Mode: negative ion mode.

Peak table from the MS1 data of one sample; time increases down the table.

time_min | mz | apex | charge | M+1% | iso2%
18.65 | 105.937 | 9.1e0 | - | - | -
18.65 | 235.924 | 4.1e0 | - | - | -
18.65 | 367.841 | 3.0e0 | - | - | -
18.65 | 614.686 | 3.0e0 | - | - | -
18.65 | 145.934 | 1.3e1 | - | - | -
18.65 | 467.785 | 4.1e0 | - | - | -
18.65 | 323.910 | 2.0e0 | - | - | -
18.66 | 263.871 | 3.0e1 | - | - | -
18.67 | 162.987 | 1.6e1 | - | - | -
18.67 | 164.896 | 6.1e0 | - | - | -
18.68 | 309.853 | 3.0e0 | - | - | -
18.69 | 206.970 | 1.9e1 | - | - | -
18.69 | 151.919 | 4.1e0 | - | - | -
18.70 | 158.897 | 9.1e0 | - | - | -
18.71 | 128.926 | 5.1e0 | - | - | -
18.71 | 297.835 | 3.0e0 | - | - | -
18.71 | 731.588 | 2.0e0 | - | - | -
18.72 | 229.017 | 6.1e0 | - | - | -
18.72 | 150.913 | 6.1e0 | - | - | -
18.73 | 118.992 | 1.2e1 | - | - | -
18.73 | 159.897 | 1.1e1 | - | - | -
18.73 | 156.898 | 5.3e0 | - | - | -
18.74 | 160.898 | 9.5e0 | - | - | -
18.74 | 554.729 | 3.0e0 | - | - | -
18.74 | 346.807 | 3.0e0 | - | - | -
18.75 | 570.700 | 6.1e0 | - | - | -
18.75 | 117.937 | 5.1e0 | - | - | -
18.76 | 183.016 | 1.8e1 | - | - | -
18.76 | 132.867 | 4.1e0 | - | - | -
18.77 | 178.983 | 1.2e1 | - | - | -
18.78 | 112.984 | 4.1e0 | - | - | -
18.78 | 234.913 | 4.1e0 | - | - | -
18.78 | 323.909 | 3.0e0 | - | - | -
18.79 | 334.798 | 8.1e0 | - | - | -
18.80 | 164.891 | 3.0e0 | - | - | -
18.81 | 116.928 | 1.8e1 | - | - | -
18.81 | 173.869 | 1.8e1 | - | - | -
18.81 | 105.944 | 5.1e0 | - | - | -
18.81 | 157.929 | 2.0e0 | - | - | -
18.81 | 640.636 | 2.0e0 | - | - | -
18.82 | 210.956 | 7.1e0 | - | - | -
18.83 | 103.923 | 1.3e1 | - | - | -
18.85 | 190.926 | 2.3e1 | - | - | -
18.85 | 146.937 | 2.1e1 | - | - | -
18.85 | 218.873 | 1.9e1 | - | - | -
18.85 | 118.991 | 9.7e0 | - | - | -
18.85 | 566.716 | 2.0e0 | - | - | -
18.86 | 145.931 | 1.3e1 | - | - | -
18.86 | 136.907 | 6.1e0 | - | - | -
18.86 | 105.940 | 4.1e0 | - | - | -
18.87 | 162.986 | 1.4e1 | - | - | -
18.87 | 453.793 | 8.1e0 | - | - | -
18.87 | 537.731 | 4.1e0 | - | - | -
18.87 | 146.940 | 2.5e1 | - | - | -
18.87 | 217.864 | 1.8e1 | - | - | -
18.87 | 162.895 | 1.6e1 | - | - | -
18.87 | 180.848 | 2.0e0 | - | - | -
18.88 | 152.898 | 1.1e1 | - | - | -
18.89 | 183.017 | 1.4e1 | - | - | -
18.90 | 190.931 | 2.8e1 | - | - | -
18.91 | 172.860 | 6.3e0 | - | - | -
18.91 | 180.848 | 2.0e0 | - | - | -
18.92 | 103.919 | 1.1e1 | - | - | -
18.92 | 161.898 | 6.1e0 | - | - | -
18.92 | 117.931 | 5.0e0 | - | - | -
18.92 | 180.908 | 3.0e0 | - | - | -
18.92 | 261.860 | 3.0e0 | - | - | -
18.92 | 576.660 | 3.0e0 | - | - | -
18.92 | 138.014 | 3.0e0 | - | - | -
18.94 | 173.876 | 1.8e1 | - | - | -
18.94 | 178.978 | 1.3e1 | - | - | -
18.94 | 105.935 | 5.9e0 | - | - | -
18.95 | 206.975 | 2.3e1 | - | - | -
18.95 | 162.982 | 1.3e1 | - | - | -
18.95 | 646.650 | 5.1e0 | - | - | -
18.96 | 103.922 | 1.2e1 | - | - | -
18.97 | 134.989 | 1.5e1 | - | - | -
18.97 | 218.863 | 1.4e1 | - | - | -
18.97 | 611.155 | 5.1e0 | - | - | -
18.97 | 230.876 | 4.1e0 | - | - | -
18.98 | 146.899 | 6.9e0 | - | - | -
18.98 | 229.026 | 4.7e0 | - | - | -
18.98 | 132.862 | 5.1e0 | - | - | -
18.98 | 424.785 | 4.1e0 | - | - | -
18.99 | 262.868 | 1.1e1 | - | - | -
19.00 | 263.865 | 1.1e1 | - | - | -
19.00 | 159.892 | 9.2e0 | - | - | -
19.00 | 145.934 | 8.1e0 | - | - | -
19.00 | 180.908 | 3.0e0 | - | - | -
19.00 | 377.789 | 2.0e0 | - | - | -
19.00 | 457.790 | 2.0e0 | - | - | -
19.01 | 134.865 | 6.7e0 | - | - | -
19.01 | 206.916 | 4.1e0 | - | - | -
19.01 | 597.685 | 3.0e0 | - | - | -
19.02 | 183.015 | 1.6e1 | - | - | -
19.02 | 174.954 | 3.0e0 | - | - | -
19.03 | 116.930 | 2.0e1 | - | - | -
19.03 | 180.897 | 7.7e0 | - | - | -
19.05 | 117.936 | 9.1e0 | - | - | -
19.05 | 235.931 | 6.1e0 | - | - | -
19.05 | 165.903 | 5.4e0 | - | - | -
19.06 | 302.797 | 2.0e0 | - | - | -
19.07 | 118.991 | 8.1e0 | - | - | -
19.08 | 262.859 | 1.3e1 | - | - | -
19.09 | 469.781 | 8.1e0 | - | - | -
19.09 | 235.920 | 4.1e0 | - | - | -
19.09 | 112.992 | 3.0e0 | - | - | -
19.09 | 145.936 | 1.0e1 | - | - | -
19.09 | 161.894 | 5.1e0 | - | - | -
19.10 | 160.892 | 1.0e1 | - | - | -
19.10 | 156.895 | 9.1e0 | - | - | -
19.10 | 103.920 | 8.1e0 | - | - | -
19.10 | 144.893 | 5.1e0 | - | - | -
19.10 | 461.817 | 2.0e0 | - | - | -
19.11 | 190.874 | 4.2e0 | - | - | -
19.12 | 115.922 | 3.0e0 | - | - | -
19.13 | 132.876 | 4.1e0 | - | - | -
19.14 | 264.871 | 5.9e0 | - | - | -
19.14 | 112.985 | 4.1e0 | - | - | -
19.14 | 100.932 | 4.1e0 | - | - | -
19.16 | 150.914 | 4.1e0 | - | - | -
19.16 | 178.848 | 3.0e0 | - | - | -
19.17 | 156.897 | 1.2e1 | - | - | -
19.17 | 152.903 | 1.2e1 | - | - | -
19.17 | 132.872 | 3.0e0 | - | - | -
19.18 | 105.938 | 5.1e0 | - | - | -
19.18 | 615.707 | 5.1e0 | - | - | -
19.18 | 151.920 | 4.1e0 | - | - | -
19.18 | 454.773 | 2.0e0 | - | - | -
19.18 | 233.901 | 2.0e0 | - | - | -
19.19 | 174.954 | 3.0e0 | - | - | -
19.19 | 103.949 | 3.0e0 | - | - | -
19.20 | 336.875 | 5.1e0 | - | - | -
19.20 | 146.940 | 2.2e1 | - | - | -
19.21 | 218.869 | 1.3e1 | - | - | -
19.21 | 352.863 | 9.1e0 | - | - | -
19.21 | 143.903 | 4.1e0 | - | - | -
19.21 | 100.953 | 3.0e0 | - | - | -
19.22 | 183.018 | 1.9e1 | - | - | -
19.23 | 171.876 | 3.0e0 | - | - | -
19.23 | 453.788 | 3.0e0 | - | - | -
19.24 | 263.867 | 1.4e1 | - | - | -
19.24 | 138.020 | 2.0e0 | - | - | -
19.25 | 159.897 | 9.1e0 | - | - | -
19.26 | 134.987 | 1.2e1 | - | - | -
19.26 | 164.890 | 7.7e0 | - | - | -
19.27 | 173.870 | 1.8e1 | - | - | -
19.27 | 275.021 | 3.0e0 | - | - | -
19.28 | 343.818 | 3.0e0 | - | - | -
19.30 | 146.899 | 1.0e1 | - | - | -
19.30 | 156.901 | 8.1e0 | - | - | -
19.30 | 172.875 | 6.1e0 | - | - | -
19.30 | 178.981 | 1.0e1 | - | - | -
19.31 | 352.856 | 9.1e0 | - | - | -
19.31 | 164.894 | 8.6e0 | - | - | -
19.32 | 116.930 | 1.8e1 | - | - | -
19.32 | 162.987 | 1.4e1 | - | - | -
19.34 | 218.872 | 1.1e1 | - | - | -
19.34 | 158.886 | 7.1e0 | - | - | -
19.36 | 212.838 | 3.0e0 | - | - | -
19.36 | 275.021 | 3.0e0 | - | - | -
19.37 | 104.927 | 5.1e0 | - | - | -
19.37 | 148.897 | 3.0e0 | - | - | -
19.37 | 611.140 | 2.0e0 | - | - | -
19.38 | 129.879 | 6.1e0 | - | - | -
19.38 | 174.962 | 4.2e0 | - | - | -
19.38 | 164.899 | 4.1e0 | - | - | -
19.38 | 136.877 | 2.0e0 | - | - | -
19.41 | 134.992 | 1.5e1 | - | - | -
19.41 | 217.865 | 1.1e1 | - | - | -
19.41 | 190.886 | 4.1e0 | - | - | -
19.43 | 145.929 | 9.9e0 | - | - | -
19.44 | 103.952 | 3.0e0 | - | - | -
